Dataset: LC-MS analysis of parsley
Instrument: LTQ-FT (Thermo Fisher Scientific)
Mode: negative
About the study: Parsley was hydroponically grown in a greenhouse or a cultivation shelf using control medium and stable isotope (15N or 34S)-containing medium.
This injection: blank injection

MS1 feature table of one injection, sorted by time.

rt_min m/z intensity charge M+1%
40.01 552.7490 1.3e3 - -
40.01 518.0932 8.0e2 - -
40.12 552.7581 1.1e3 - -
40.37 614.1562 1.5e3 - -
40.37 552.7410 1.2e3 - -
40.46 690.9203 1.3e3 - -
40.46 789.6197 9.8e2 - -
40.61 1105.4794 9.8e2 - -
40.64 614.1465 1.2e3 - -
40.64 552.7348 9.8e2 - -
40.78 614.1404 1.4e3 - -
40.78 552.7253 9.8e2 - -
40.81 690.9207 1.6e3 - -
40.81 1105.7222 7.9e2 - -
40.81 368.4957 7.1e2 - -
40.84 1105.4640 1.1e3 - -
40.84 1381.8142 1.1e3 - -
40.90 502.4963 7.7e2 - -
41.00 614.1804 1.3e3 - -
41.00 690.9445 1.2e3 - -
41.05 614.1721 1.4e3 - -
41.05 552.7587 1.2e3 - -
41.15 921.2215 8.4e2 - -
41.19 345.4659 7.3e2 - -
41.27 552.7289 1.0e3 - -
41.35 614.1399 1.4e3 - -
41.35 690.9051 1.2e3 - -
41.35 1105.4426 1.2e3 - -
41.35 789.6026 1.0e3 - -
41.85 690.9434 1.6e3 - -
41.85 1381.8398 1.1e3 - -
41.85 345.4757 7.7e2 - -
41.85 921.2523 7.3e2 - -
41.90 271.0672 6.9e2 - -
41.93 1105.4794 1.0e3 - -
41.99 552.7293 9.4e2 - -
42.04 789.6182 1.0e3 - -
42.23 614.1578 1.4e3 - -
42.27 502.4969 8.2e2 - -
42.41 614.1362 1.6e3 - -
42.41 789.6137 1.1e3 - -
42.56 614.1574 1.4e3 - -
42.56 690.9271 1.4e3 - -
42.56 552.7448 1.1e3 - -
42.56 1381.8186 1.1e3 - -
42.56 921.2304 7.1e2 - -
42.59 789.6310 1.1e3 - -
42.59 1105.4653 1.1e3 - -
42.73 614.1708 1.3e3 - -
42.73 690.9399 1.3e3 - -
42.73 1348.9417 8.1e2 - -
42.78 552.7499 1.1e3 - -
42.89 614.1282 1.2e3 - -
42.94 789.6211 7.7e2 - -
43.11 614.1415 1.7e3 - -
43.11 1381.7798 1.1e3 - -
43.11 1105.4362 1.1e3 - -
43.11 789.6051 1.0e3 - -
43.11 921.2032 7.7e2 - -
43.15 368.4889 8.0e2 - -
43.21 614.1235 1.1e3 - -
43.26 614.1121 1.2e3 - -
43.31 271.0673 8.6e2 - -
43.46 219.8452 7.9e2 - -
43.51 552.7123 9.5e2 - -
43.61 552.7236 1.3e3 - -
43.61 789.5929 1.1e3 - -
43.61 1381.7574 1.1e3 - -
43.70 614.1255 1.4e3 - -
43.70 1343.9012 9.0e2 - -
43.80 690.8880 1.3e3 - -
43.85 690.8752 8.9e2 - -
43.85 225.0618 6.8e2 - -
43.97 921.1869 8.3e2 - -
44.02 614.1318 1.8e3 - -
44.02 690.8980 1.7e3 - -
44.02 552.7188 1.3e3 - -
44.12 614.1509 1.6e3 - -
44.16 1105.4571 1.1e3 - -
44.16 789.6107 9.2e2 - -
44.16 205.0894 8.9e2 - -
44.25 271.0674 1.1e3 - -
44.25 552.7054 8.6e2 - -
44.36 552.7254 1.3e3 - -
44.36 1105.4277 1.2e3 - -
44.36 1381.7737 1.0e3 - -
44.36 205.0903 7.0e2 - -
44.41 690.9052 1.5e3 - -
44.50 552.7170 1.2e3 - -
44.55 1348.9407 1.0e3 - -
44.55 225.0621 9.0e2 - -
44.65 690.9185 1.8e3 - -
44.65 614.1513 1.7e3 - -
44.65 1381.8029 1.3e3 - -
44.65 789.6168 1.2e3 - -
44.65 921.2140 7.8e2 - -
44.81 221.8426 7.0e2 - -
44.89 690.9046 1.6e3 - -
44.89 614.1402 1.5e3 - -
44.89 552.7273 1.2e3 - -
44.89 789.6007 1.1e3 - -
44.89 502.4770 7.4e2 - -
44.92 271.0674 1.2e3 - -
45.01 1381.7751 1.2e3 - -
45.01 921.1967 8.2e2 - -
45.11 614.1309 1.4e3 - -
45.15 450.5075 7.9e2 - -
45.21 1381.8059 1.1e3 - -
45.21 219.8453 8.2e2 - -
45.26 614.1601 1.7e3 - -
45.26 921.2223 7.9e2 - -
45.26 482.4268 7.8e2 - -
45.31 614.1326 1.5e3 - -
45.36 368.4866 7.1e2 - -
45.47 552.7350 1.4e3 - -
45.55 1105.4725 1.1e3 - -
45.55 502.4977 7.9e2 - -
45.55 368.4991 7.0e2 - -
45.61 614.1778 1.5e3 - -
45.61 690.9491 1.3e3 - -
45.61 552.7594 1.2e3 - -
45.61 502.5068 9.4e2 - -
45.65 480.1733 7.3e2 - -
45.70 1105.4984 8.5e2 - -
45.74 1381.8253 1.2e3 - -
45.78 614.1710 2.1e3 - -
45.78 1381.8557 1.1e3 - -
45.78 325.1499 8.1e2 - -
45.84 614.1845 1.1e3 - -
45.88 614.1527 1.8e3 - -
45.92 219.8453 7.5e2 - -
46.08 552.7441 1.4e3 - -
46.13 614.1633 1.8e3 - -
46.13 690.9294 1.8e3 - -
46.26 899.5061 1.1e3 - -
46.31 789.6170 8.2e2 - -
46.45 921.2327 8.0e2 - -
46.59 614.1547 1.2e3 - -
46.65 614.1410 1.7e3 - -
46.65 552.7291 1.3e3 - -
46.70 943.5325 1.5e3 1 42
46.70 438.9653 8.9e2 - -
46.75 263.1319 7.8e2 - -
46.80 614.1777 2.0e3 - -
46.84 690.9456 1.9e3 - -
46.84 552.7608 1.5e3 - -
46.84 1105.4943 1.1e3 - -
46.84 502.5071 8.3e2 - -
46.84 325.1565 7.8e2 - -
46.88 614.1938 1.8e3 - -
46.88 690.9676 1.7e3 - -
46.94 1348.9410 1.0e3 - -
47.03 789.6486 1.1e3 - -
47.03 502.5138 6.9e2 - -
47.09 921.2509 8.2e2 - -
47.14 987.5594 1.9e3 - -
47.14 1106.2333 7.2e2 - -
47.14 448.5414 7.1e2 - -
47.24 614.1647 1.7e3 - -
47.34 552.7380 1.1e3 - -
47.39 1348.9401 9.6e2 - -
47.44 789.5813 9.8e2 - -
47.44 921.1731 7.0e2 - -
47.49 614.1340 1.5e3 - -
47.55 1031.5852 2.4e3 1 61
47.55 789.5981 1.1e3 - -
47.60 690.8839 1.5e3 - -
47.60 502.4654 9.0e2 - -
47.60 345.4463 7.1e2 - -
47.64 368.4803 6.9e2 - -
47.68 690.9057 1.8e3 - -
47.79 219.1058 7.5e2 - -
47.88 789.6220 1.2e3 - -
47.99 1105.4334 1.1e3 - -
47.99 649.1404 7.7e2 - -
48.13 614.1421 1.9e3 - -
48.13 502.4815 9.7e2 - -
48.13 1106.4187 8.8e2 - -
48.13 345.4583 7.8e2 - -
48.32 614.1495 1.4e3 - -
48.43 502.4927 9.6e2 - -
48.48 614.1578 1.8e3 - -
48.48 690.9240 1.8e3 - -
48.58 552.7325 1.6e3 - -
48.58 1348.9413 9.5e2 - -
48.58 325.1380 7.3e2 - -
48.63 690.9323 1.7e3 - -
48.63 1381.8216 1.2e3 - -
48.63 368.5010 7.7e2 - -
48.68 614.1628 2.1e3 - -
48.68 789.6245 1.2e3 - -
48.68 1105.4677 1.1e3 - -
48.68 368.4976 8.6e2 - -
48.79 552.7426 1.5e3 - -
48.79 921.2279 7.7e2 - -
48.79 345.4679 7.1e2 - -
48.84 502.4966 8.9e2 - -
48.84 425.1897 6.9e2 - -
48.89 1106.4468 8.1e2 - -
48.99 502.4843 9.6e2 - -
48.99 552.7184 6.8e2 - -
49.05 219.1057 1.3e3 - -
49.10 614.1436 2.0e3 - -
49.10 690.9108 1.8e3 - -
49.10 789.6088 1.2e3 - -
49.10 1343.9048 1.0e3 - -
49.20 406.9023 7.9e2 - -
49.25 233.1209 6.9e2 - -
49.30 1251.7178 1.5e3 1 66
49.30 233.1212 8.4e2 - -
49.35 614.1605 1.4e3 - -
49.46 614.1657 1.4e3 - -
49.51 690.8922 1.8e3 - -
49.62 1296.7473 7.6e2 - -
49.67 552.7344 1.4e3 - -
49.67 325.1388 7.3e2 - -
49.67 425.1798 7.0e2 - -
49.72 1105.4379 1.3e3 - -
49.72 1348.9403 9.5e2 - -
49.72 502.4864 9.1e2 - -
49.77 368.4915 8.5e2 - -
49.77 325.1435 7.0e2 - -
49.82 614.1249 2.0e3 - -
49.82 552.7147 1.6e3 - -
49.82 1339.7715 1.3e3 - -
49.87 221.8418 8.4e2 - -
49.92 614.1125 2.0e3 - -
49.92 345.4405 7.6e2 - -
49.98 690.8784 1.8e3 - -
49.98 552.7051 1.4e3 - -
49.98 789.5722 1.3e3 - -
50.02 552.7214 1.6e3 - -
50.02 502.4710 1.0e3 - -
50.02 345.4537 9.5e2 - -
50.02 368.4806 9.2e2 - -
50.07 614.1231 1.6e3 - -
50.16 219.8453 1.0e3 - -
50.16 1118.8885 7.0e2 - -
50.21 614.1569 1.8e3 - -
50.21 690.9248 1.6e3 - -
50.21 789.6269 1.3e3 - -
50.21 247.1366 7.3e2 - -
50.26 552.7442 1.6e3 - -
50.30 405.2676 7.9e2 - -
50.50 219.8455 1.2e3 - -
50.55 690.8996 1.7e3 - -
50.55 552.7241 1.5e3 - -
50.55 244.9852 1.4e3 - -
50.60 789.5935 1.3e3 - -
50.65 690.8773 2.0e3 - -
50.65 552.7063 1.5e3 - -
50.65 502.4622 1.0e3 - -
50.65 368.4717 8.7e2 - -
50.65 425.1622 6.8e2 - -
50.70 614.1138 1.9e3 - -
50.70 244.9856 1.9e3 - -
50.70 1105.3923 1.4e3 - -
50.70 1381.7172 1.3e3 - -
50.70 552.7003 1.1e3 - -
50.70 180.9888 1.0e3 - -
50.80 277.1477 9.2e2 - -
50.80 559.8910 7.3e2 - -
50.85 690.8889 1.5e3 - -
50.85 614.1344 1.4e3 - -
50.85 502.4703 7.1e2 - -
50.85 448.2627 6.9e2 - -
50.90 1348.9411 1.1e3 - -
51.01 614.1440 2.1e3 - -
51.01 789.6106 1.3e3 - -
51.01 1105.4415 1.2e3 - -
51.01 921.2067 7.3e2 - -
51.06 614.1565 1.5e3 - -
51.06 221.8424 8.5e2 - -
51.06 614.1646 7.8e2 - -
51.06 325.1395 7.3e2 - -
51.11 247.1369 7.1e2 - -
51.21 488.9622 1.1e3 - -
51.21 233.1214 9.9e2 - -
51.26 614.1263 1.8e3 - -
51.26 1381.7550 1.2e3 - -
51.31 552.7215 1.6e3 - -
51.31 789.5932 1.2e3 - -
51.31 502.4743 1.0e3 - -
51.31 482.4271 8.3e2 - -
51.36 614.1342 2.1e3 - -
51.36 1105.4177 1.5e3 - -
51.36 368.4828 8.1e2 - -
51.41 1343.9058 1.1e3 - -
51.41 1348.9409 1.0e3 - -
51.41 325.1329 8.5e2 - -
51.41 460.6031 7.8e2 - -
51.46 502.4835 9.1e2 - -
51.46 480.8151 7.3e2 - -
51.51 690.9158 2.0e3 - -
51.51 614.1451 1.8e3 - -
51.51 552.7314 1.5e3 - -
51.51 368.4899 8.7e2 - -
51.57 221.8423 8.6e2 - -
51.62 368.4937 7.4e2 - -
51.72 614.1573 1.1e3 - -
51.72 1106.5000 9.0e2 - -
51.77 690.9252 1.3e3 - -
51.77 614.1678 1.1e3 - -
51.77 1381.8320 9.9e2 - -
51.77 233.1214 8.9e2 - -
51.82 614.1496 2.2e3 - -
51.82 502.4858 1.0e3 - -
51.82 244.9855 9.0e2 - -
51.92 325.1385 7.1e2 - -
51.97 1348.9414 9.8e2 - -
52.08 219.8453 1.0e3 - -
52.13 690.8910 1.7e3 - -
52.28 233.1213 1.2e3 - -
52.28 345.4531 8.4e2 - -
52.28 1106.5181 7.9e2 - -
52.28 425.1756 7.2e2 - -
52.28 368.4823 6.8e2 - -
52.33 789.6150 1.4e3 - -
52.33 502.4915 1.2e3 - -
52.33 425.1858 7.8e2 - -
52.38 690.9024 2.0e3 - -
52.38 611.6093 7.1e2 - -
52.43 614.1384 2.1e3 - -
52.43 789.6021 1.3e3 - -
52.43 1381.7729 1.3e3 - -
52.43 502.4802 1.1e3 - -
52.43 368.4877 8.6e2 - -
52.43 451.0720 7.5e2 - -
52.48 261.1526 7.4e2 - -
52.67 614.1292 1.7e3 - -
52.67 690.8936 1.7e3 - -
52.72 690.8822 1.8e3 - -
52.87 1381.8297 1.5e3 - -
52.93 1348.9409 1.0e3 - -
52.93 261.1529 8.8e2 - -
52.98 552.7382 1.6e3 - -
52.98 345.4615 8.8e2 - -
52.98 368.4932 7.1e2 - -
53.03 690.9053 1.9e3 - -
53.03 614.1406 1.8e3 - -
53.03 789.6018 1.3e3 - -
53.03 219.8453 1.1e3 - -
53.08 1105.4512 1.4e3 - -
53.08 1381.7924 1.4e3 - -
53.08 921.2167 8.6e2 - -
53.08 520.0904 7.7e2 - -
53.13 614.1744 2.4e3 - -
53.18 614.1513 2.0e3 - -
53.18 690.9191 1.8e3 - -
53.18 789.6179 1.2e3 - -
53.18 520.2158 8.4e2 - -
53.23 518.0932 1.1e3 - -
53.23 345.4682 8.5e2 - -
53.28 405.2676 1.1e3 - -
53.38 233.1212 1.5e3 - -
53.38 921.2336 8.6e2 - -
53.43 1343.9066 1.2e3 - -
53.48 690.9437 2.1e3 - -
53.48 614.1732 1.9e3 - -
53.48 552.7561 1.6e3 - -
53.48 1105.4841 1.4e3 - -
53.48 789.6470 1.4e3 - -
53.48 1381.8455 1.3e3 - -
53.48 502.5032 9.9e2 - -
53.48 345.4733 7.5e2 - -
53.53 789.6305 1.2e3 - -
53.53 221.8423 9.3e2 - -
53.53 325.1473 7.8e2 - -
53.53 425.1921 7.1e2 - -
53.58 614.1610 1.9e3 - -
53.58 233.1215 1.7e3 - -
53.58 1381.8215 1.3e3 - -
53.58 502.4963 9.5e2 - -
53.63 261.1526 7.7e2 - -
53.68 957.1352 7.2e2 - -
53.83 614.1411 1.8e3 - -
53.88 1348.9404 9.4e2 - -
53.88 368.4960 7.6e2 - -
53.93 690.9189 1.8e3 - -
53.93 614.1514 1.8e3 - -
54.04 435.2414 8.0e2 - -
54.04 611.6087 6.9e2 - -
54.14 368.4894 9.7e2 - -
54.14 749.4295 7.7e2 - -
54.29 219.8454 1.4e3 - -
54.29 1381.8410 1.2e3 - -
54.29 921.2424 8.8e2 - -
54.29 368.5042 7.6e2 - -
54.29 289.1838 7.0e2 - -
54.34 552.7403 1.2e3 - -
54.44 221.8425 9.4e2 - -
54.49 614.1428 2.3e3 - -
54.49 690.9052 2.0e3 - -
54.49 552.7323 1.8e3 - -
54.49 789.6077 1.2e3 - -
54.49 502.4808 1.2e3 - -
54.49 425.1816 8.9e2 - -
54.49 394.8080 8.1e2 - -
54.49 345.4581 8.0e2 - -
54.54 440.9811 8.9e2 - -
